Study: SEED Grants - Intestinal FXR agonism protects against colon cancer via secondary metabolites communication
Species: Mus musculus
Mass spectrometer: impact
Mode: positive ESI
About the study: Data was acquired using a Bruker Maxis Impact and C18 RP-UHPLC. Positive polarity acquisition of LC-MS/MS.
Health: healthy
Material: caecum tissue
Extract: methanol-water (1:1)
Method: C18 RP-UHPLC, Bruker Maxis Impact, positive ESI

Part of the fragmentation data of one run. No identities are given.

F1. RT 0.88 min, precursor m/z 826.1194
622.029 | 1000 / 188.071 | 274 / 623.033 | 137 / 205.097 | 94

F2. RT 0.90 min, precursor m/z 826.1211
622.030 | 1000 / 188.071 | 338 / 623.035 | 108 / 205.099 | 76
189.076 | 49

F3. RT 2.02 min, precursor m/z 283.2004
283.203 | 1000 / 213.124 | 292 / 221.166 | 276 / 214.126 | 111
145.940 | 71 / 170.100 | 71 / 222.170 | 70 / 108.091 | 68
124.048 | 68 / 164.081 | 67 / 237.202 | 67 / 151.084 | 65
212.138 | 63 / 184.085 | 59 / 130.064 | 57 / 220.098 | 56
137.039 | 56 / 156.045 | 54 / 225.104 | 53 / 281.218 | 53
98.064 | 51 / 186.098 | 51

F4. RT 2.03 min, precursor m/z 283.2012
283.201 | 1000 / 221.162 | 297 / 151.088 | 226 / 213.120 | 216
222.174 | 114 / 165.104 | 94 / 120.086 | 84 / 237.103 | 84
152.118 | 79 / 133.056 | 65 / 223.175 | 61 / 235.143 | 61
107.083 | 60 / 277.195 | 55 / 119.087 | 53 / 164.987 | 53
112.019 | 52 / 158.070 | 48 / 190.040 | 48 / 269.128 | 48
170.075 | 48 / 178.095 | 48

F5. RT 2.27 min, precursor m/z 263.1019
130.066 | 1000 / 132.045 | 726 / 157.078 | 344 / 158.060 | 331
144.081 | 281 / 120.080 | 277 / 146.061 | 225 / 156.080 | 188
172.076 | 170 / 174.057 | 146 / 219.079 | 110 / 184.078 | 109
185.072 | 108 / 103.055 | 94 / 201.102 | 83 / 143.074 | 81
128.052 | 80 / 173.072 | 72 / 131.048 | 70 / 118.065 | 68
200.070 | 67 / 203.083 | 65

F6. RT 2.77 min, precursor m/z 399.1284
399.125 | 1000 / 146.062 | 120 / 237.129 | 117 / 130.085 | 108
246.178 | 103 / 125.071 | 93 / 205.136 | 93 / 356.129 | 91
195.080 | 89 / 196.096 | 85 / 149.058 | 83 / 233.041 | 82
292.139 | 79 / 352.184 | 78 / 279.079 | 77 / 129.102 | 76
136.084 | 75 / 217.021 | 74 / 288.047 | 74 / 218.133 | 72
282.080 | 72 / 202.103 | 68

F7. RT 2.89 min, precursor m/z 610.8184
217.136 | 1000 / 302.153 | 471 / 172.115 | 427 / 245.131 | 369
143.118 | 172 / 104.054 | 152 / 218.138 | 126 / 473.239 | 114
234.143 | 90 / 445.207 | 89 / 243.107 | 89 / 344.191 | 89
345.178 | 88 / 604.299 | 86 / 362.204 | 85 / 272.159 | 83
185.092 | 83 / 216.096 | 83 / 490.260 | 73 / 240.101 | 70
344.155 | 70 / 371.165 | 66

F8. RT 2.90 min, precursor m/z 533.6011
203.120 | 1000 / 175.121 | 423 / 158.098 | 378 / 231.117 | 367
266.122 | 331 / 173.089 | 313 / 104.053 | 284 / 249.102 | 278
221.104 | 274 / 110.071 | 271 / 474.238 | 258 / 360.198 | 249
363.139 | 212 / 252.106 | 211 / 479.232 | 186 / 347.182 | 183
125.069 | 181 / 220.117 | 166 / 248.112 | 153 / 200.147 | 148
253.107 | 141 / 272.139 | 139

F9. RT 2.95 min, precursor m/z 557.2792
175.089 | 1000 / 127.087 | 827 / 203.084 | 565 / 110.072 | 512
474.241 | 443 / 221.104 | 372 / 203.124 | 328 / 252.108 | 324
200.140 | 295 / 249.098 | 246 / 272.134 | 244 / 228.132 | 222
266.122 | 222 / 211.101 | 161 / 175.119 | 151 / 317.128 | 149
360.206 | 148 / 171.149 | 144 / 199.143 | 144 / 302.151 | 140
255.110 | 135 / 458.217 | 133

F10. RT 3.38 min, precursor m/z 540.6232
120.081 | 1000 / 513.313 | 298 / 215.137 | 298 / 267.146 | 180
277.118 | 163 / 491.283 | 143 / 129.100 | 139 / 227.104 | 129
121.084 | 122 / 268.149 | 102 / 249.122 | 101 / 175.123 | 100
491.775 | 90 / 295.142 | 86 / 271.175 | 82 / 197.128 | 81
243.135 | 80 / 103.055 | 79 / 225.129 | 79 / 240.133 | 75
158.089 | 74 / 514.311 | 70

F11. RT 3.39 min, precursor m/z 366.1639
146.060 | 1000 / 257.966 | 136 / 138.090 | 114 / 157.077 | 105
120.079 | 102 / 219.094 | 96 / 213.150 | 91 / 144.085 | 85
220.086 | 80 / 338.187 | 80 / 245.033 | 79 / 227.090 | 78
162.088 | 75 / 136.077 | 73 / 176.106 | 73 / 130.083 | 73
258.073 | 73 / 221.094 | 72 / 158.094 | 71 / 137.104 | 70
166.060 | 70 / 204.078 | 70

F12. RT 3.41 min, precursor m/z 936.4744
283.129 | 1000 / 706.343 | 431 / 784.422 | 385 / 278.112 | 294
86.099 | 293 / 707.332 | 252 / 671.332 | 250 / 173.126 | 248
201.124 | 239 / 182.078 | 233 / 265.112 | 229 / 607.270 | 220
393.137 | 216 / 382.195 | 209 / 794.915 | 207 / 883.491 | 179
250.120 | 165 / 494.194 | 164 / 678.343 | 155 / 593.255 | 153
311.169 | 151 / 237.122 | 149

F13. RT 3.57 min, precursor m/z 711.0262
173.127 | 1000 / 201.121 | 194 / 217.081 | 127 / 341.222 | 111
355.141 | 92 / 136.072 | 90 / 360.184 | 89 / 523.205 | 89
400.151 | 88 / 227.098 | 81 / 187.145 | 75 / 383.234 | 74
175.117 | 70 / 356.094 | 70 / 354.099 | 69 / 91.059 | 68
382.162 | 68 / 159.094 | 67 / 257.118 | 67 / 120.080 | 66
384.197 | 64 / 701.361 | 64

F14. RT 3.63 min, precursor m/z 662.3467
187.107 | 1000 / 201.123 | 575 / 229.120 | 150 / 188.108 | 127
369.179 | 104 / 435.223 | 91 / 550.258 | 91 / 322.139 | 88
532.241 | 84 / 136.077 | 79 / 286.142 | 77 / 419.161 | 75
551.250 | 67 / 202.125 | 65 / 173.092 | 65 / 249.161 | 64
256.128 | 63 / 645.325 | 62 / 277.151 | 61 / 185.095 | 60
387.198 | 53 / 347.161 | 52

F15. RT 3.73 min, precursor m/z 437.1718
378.097 | 1000 / 420.142 | 262 / 379.099 | 194 / 349.068 | 122
366.097 | 89 / 421.145 | 89 / 437.167 | 64 / 348.087 | 55
164.069 | 50 / 350.080 | 45 / 136.077 | 42

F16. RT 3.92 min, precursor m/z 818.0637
243.133 | 1000 / 159.092 | 832 / 314.170 | 695 / 215.139 | 423
333.190 | 284 / 86.097 | 193 / 315.179 | 165 / 147.114 | 163
130.065 | 145 / 244.137 | 135 / 316.168 | 124 / 171.065 | 96
288.166 | 94 / 345.175 | 94 / 228.131 | 90 / 160.096 | 86
170.062 | 86 / 217.080 | 82 / 130.086 | 81 / 399.260 | 81
590.307 | 81 / 201.091 | 76

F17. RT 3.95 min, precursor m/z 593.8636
254.151 | 1000 / 157.133 | 849 / 444.223 | 788 / 185.130 | 697
245.130 | 692 / 316.165 | 553 / 159.112 | 409 / 217.133 | 390
187.108 | 377 / 272.160 | 377 / 371.227 | 303 / 260.195 | 281
416.226 | 258 / 459.294 | 251 / 214.155 | 231 / 200.103 | 224
333.190 | 223 / 353.220 | 207 / 557.301 | 200 / 529.315 | 186
343.232 | 181 / 300.193 | 174

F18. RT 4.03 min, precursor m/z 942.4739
244.165 | 1000 / 683.310 | 320 / 173.129 | 296 / 458.295 | 271
201.123 | 193 / 245.170 | 184 / 357.247 | 166 / 302.173 | 161
646.302 | 130 / 240.098 | 109 / 692.319 | 109 / 826.393 | 108
417.199 | 105 / 748.857 | 93 / 86.097 | 87 / 628.296 | 84
825.887 | 83 / 518.246 | 82 / 197.128 | 81 / 173.090 | 78
226.155 | 72 / 624.780 | 70

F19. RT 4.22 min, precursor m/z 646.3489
547.385 | 1000 / 565.393 | 433 / 548.387 | 378 / 566.399 | 160
549.388 | 78 / 187.145 | 77 / 136.075 | 67 / 129.103 | 58

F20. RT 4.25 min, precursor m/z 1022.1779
1022.174 | 1000 / 345.159 | 431 / 189.070 | 428 / 1001.022 | 368
1002.025 | 254 / 965.495 | 240 / 416.230 | 237 / 444.226 | 232
477.239 | 216 / 819.330 | 199 / 908.484 | 190 / 288.137 | 177
959.476 | 167 / 1001.521 | 163 / 836.361 | 153 / 549.240 | 152
371.194 | 149 / 390.209 | 149 / 673.314 | 144 / 113.072 | 139
576.310 | 139 / 326.145 | 136

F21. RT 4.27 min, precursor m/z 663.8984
185.129 | 1000 / 157.135 | 976 / 644.384 | 749 / 458.310 | 707
86.098 | 593 / 258.125 | 435 / 345.221 | 428 / 232.143 | 413
645.391 | 413 / 329.180 | 386 / 175.117 | 386 / 159.093 | 383
315.163 | 361 / 499.289 | 324 / 171.114 | 310 / 215.113 | 306
414.277 | 303 / 143.118 | 295 / 129.103 | 288 / 371.210 | 266
216.094 | 264 / 326.199 | 255

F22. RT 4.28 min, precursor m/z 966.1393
835.377 | 1000 / 736.311 | 849 / 201.125 | 846 / 284.124 | 821
934.450 | 786 / 330.127 | 707 / 532.239 | 657 / 550.249 | 587
935.453 | 574 / 663.335 | 558 / 429.197 | 501 / 387.191 | 460
762.396 | 413 / 369.177 | 395 / 836.387 | 390 / 319.162 | 363
726.325 | 309 / 763.407 | 302 / 737.301 | 301 / 433.206 | 289
863.454 | 286 / 435.224 | 281

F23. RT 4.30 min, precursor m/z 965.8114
284.124 | 1000 / 934.448 | 919 / 736.307 | 716 / 835.377 | 659
663.332 | 646 / 387.183 | 627 / 201.124 | 600 / 550.253 | 453
204.133 | 444 / 319.160 | 443 / 935.438 | 409 / 330.133 | 404
621.278 | 388 / 532.236 | 353 / 534.248 | 353 / 397.210 | 351
369.175 | 327 / 836.378 | 319 / 737.305 | 305 / 433.196 | 304
229.119 | 297 / 879.924 | 292

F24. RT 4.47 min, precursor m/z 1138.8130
260.159 | 1000 / 147.076 | 431 / 460.283 | 365 / 314.205 | 307
184.074 | 256 / 573.363 | 243 / 200.100 | 196 / 130.051 | 162
370.133 | 160 / 399.195 | 154 / 199.179 | 148 / 601.309 | 140
913.118 | 134 / 168.066 | 126 / 261.176 | 123 / 1097.510 | 122
129.068 | 120 / 385.220 | 120 / 243.097 | 115 / 1040.988 | 113
313.180 | 109 / 657.327 | 109

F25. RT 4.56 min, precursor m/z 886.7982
344.145 | 1000 / 201.122 | 676 / 729.365 | 599 / 229.118 | 596
730.369 | 285 / 457.231 | 247 / 261.158 | 171 / 86.099 | 171
233.165 | 162 / 302.135 | 157 / 389.168 | 143 / 842.459 | 135
604.286 | 134 / 171.116 | 127 / 495.253 | 127 / 345.150 | 127
202.129 | 120 / 348.192 | 115 / 242.152 | 103 / 496.258 | 97
244.094 | 94 / 632.326 | 94

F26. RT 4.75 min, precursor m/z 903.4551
344.143 | 1000 / 201.127 | 895 / 729.366 | 409 / 120.082 | 405
229.119 | 315 / 443.213 | 287 / 730.373 | 246 / 345.148 | 238
348.188 | 234 / 233.163 | 226 / 261.157 | 217 / 129.103 | 214
187.109 | 203 / 262.158 | 181 / 495.278 | 172 / 143.118 | 157
362.179 | 155 / 544.286 | 150 / 590.288 | 149 / 769.387 | 143
216.101 | 142 / 415.211 | 131

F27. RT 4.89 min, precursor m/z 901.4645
344.144 | 1000 / 201.122 | 689 / 229.118 | 493 / 729.368 | 428
730.368 | 275 / 120.081 | 254 / 457.229 | 241 / 348.190 | 237
233.162 | 169 / 495.257 | 165 / 604.296 | 158 / 235.116 | 155
842.434 | 152 / 415.217 | 150 / 345.145 | 138 / 893.448 | 138
528.237 | 132 / 326.140 | 125 / 183.115 | 120 / 230.120 | 119
173.130 | 111 / 376.196 | 109

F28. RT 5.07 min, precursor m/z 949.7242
373.172 | 1000 / 257.125 | 378 / 356.144 | 336 / 275.129 | 227
129.102 | 165 / 228.131 | 157 / 152.046 | 154 / 374.167 | 148
605.206 | 147 / 431.185 | 146 / 258.106 | 139 / 272.091 | 138
357.142 | 122 / 101.072 | 118 / 229.103 | 116 / 240.131 | 116
312.157 | 113 / 147.077 | 111 / 244.091 | 111 / 639.319 | 110
379.309 | 99 / 431.273 | 96

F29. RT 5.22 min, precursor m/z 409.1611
409.161 | 1000 / 289.102 | 44 / 225.162 | 43 / 161.127 | 40
373.276 | 37 / 273.182 | 36 / 157.100 | 36 / 147.118 | 35
154.075 | 32 / 319.247 | 31 / 162.143 | 30 / 267.205 | 29
195.120 | 27 / 224.098 | 27 / 107.044 | 25 / 173.130 | 25
208.837 | 25 / 185.126 | 25 / 317.010 | 25 / 275.205 | 24
219.155 | 23 / 103.052 | 23

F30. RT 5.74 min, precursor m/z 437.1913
437.193 | 1000 / 303.127 | 61 / 392.159 | 57 / 288.168 | 41
393.172 | 38 / 173.130 | 35 / 157.103 | 34 / 244.114 | 31
184.071 | 29 / 147.079 | 28 / 328.950 | 26 / 252.270 | 25
92.058 | 25 / 435.378 | 25 / 160.088 | 24 / 110.073 | 23
107.086 | 23 / 270.193 | 23 / 349.115 | 23 / 108.051 | 23
245.186 | 23 / 348.311 | 22
